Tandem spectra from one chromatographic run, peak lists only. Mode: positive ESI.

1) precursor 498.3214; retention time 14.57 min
89.055[160] 133.087[108] 158.962[170] 226.953[434] 277.217[89] 486.833[83] 487.332[96] 489.301[132]
495.323[1000] 496.320[237]

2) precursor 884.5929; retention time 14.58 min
89.056[43] 121.061[53] 133.084[99] 147.077[42] 177.110[54] 226.952[39] 233.190[214] 277.219[126]
867.562[134] 884.594[1000]

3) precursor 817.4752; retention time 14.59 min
106.946[58] 200.951[41] 216.918[48] 226.951[138] 283.250[43] 303.947[39] 406.156[38] 813.675[40]
815.487[72] 817.478[1000]

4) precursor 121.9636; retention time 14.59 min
94.062[52] 107.061[46] 121.963[1000]

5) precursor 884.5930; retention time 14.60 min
87.041[59] 89.056[172] 133.082[115] 177.115[68] 226.950[121] 233.190[134] 277.219[118] 867.575[94]
868.568[55] 884.593[1000]

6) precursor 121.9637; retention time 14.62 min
103.953[54] 121.963[1000]

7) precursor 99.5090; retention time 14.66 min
75.919[94] 88.005[66] 88.999[78] 97.006[1000] 98.005[417]

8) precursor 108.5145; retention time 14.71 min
77.992[106] 86.002[116] 87.000[1000] 88.001[92] 96.005[685] 97.950[103] 99.940[51] 106.012[92]
107.014[110]

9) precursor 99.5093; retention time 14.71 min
87.002[269] 87.999[51] 88.019[71] 88.998[139] 90.944[69] 96.006[303] 97.007[1000] 98.005[246]

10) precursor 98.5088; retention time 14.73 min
77.996[40] 86.001[45] 86.980[46] 87.000[1000] 88.002[48] 90.945[117] 95.941[49] 96.006[889]
96.059[54] 97.006[284]

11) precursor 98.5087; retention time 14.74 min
87.000[1000] 88.001[71] 96.005[663] 97.007[266]

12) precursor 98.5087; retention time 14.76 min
77.995[67] 87.000[1000] 88.003[89] 95.008[84] 96.006[635] 97.007[108]

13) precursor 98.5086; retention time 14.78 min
87.000[1000] 87.115[44] 90.945[46] 96.005[833] 97.005[53]

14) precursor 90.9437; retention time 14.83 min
77.996[188] 79.014[330] 86.995[182] 88.001[125] 88.020[1000]

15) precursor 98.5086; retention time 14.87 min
86.003[45] 87.001[1000] 90.942[56] 95.012[49] 96.005[959] 97.008[41]

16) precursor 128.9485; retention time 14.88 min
84.079[183] 106.992[283] 107.941[325] 115.939[108] 117.959[367] 125.961[242] 128.948[1000]

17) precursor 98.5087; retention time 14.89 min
87.000[1000] 96.006[772]

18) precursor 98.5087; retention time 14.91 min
77.994[42] 86.004[42] 87.000[1000] 90.945[55] 96.005[752] 97.006[52]

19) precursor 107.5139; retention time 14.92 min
79.053[145] 86.003[1000] 87.005[187] 99.944[77]

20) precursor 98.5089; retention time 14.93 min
77.994[72] 87.001[1000] 96.006[872]

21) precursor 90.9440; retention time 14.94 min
77.995[100] 87.001[1000] 88.000[100] 90.942[115]

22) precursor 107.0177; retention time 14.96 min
77.995[122] 86.002[97] 87.001[1000] 88.000[118] 90.979[63] 91.944[86] 95.014[61] 96.005[451]
98.008[122] 99.945[219]

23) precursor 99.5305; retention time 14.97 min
77.997[104] 87.001[1000] 90.944[132] 96.005[253] 97.007[56]

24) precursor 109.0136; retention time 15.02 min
77.995[218] 87.000[1000] 89.096[43] 90.943[124] 96.005[425] 97.007[102] 99.008[55] 99.944[141]

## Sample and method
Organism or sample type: Citrus sinensis
Mass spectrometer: maXis 4G
Extract: ethanol (100%)
Material: leaf
Dataset: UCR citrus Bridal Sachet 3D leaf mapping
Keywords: citrus, orange, HLB, greening, leaf
Repository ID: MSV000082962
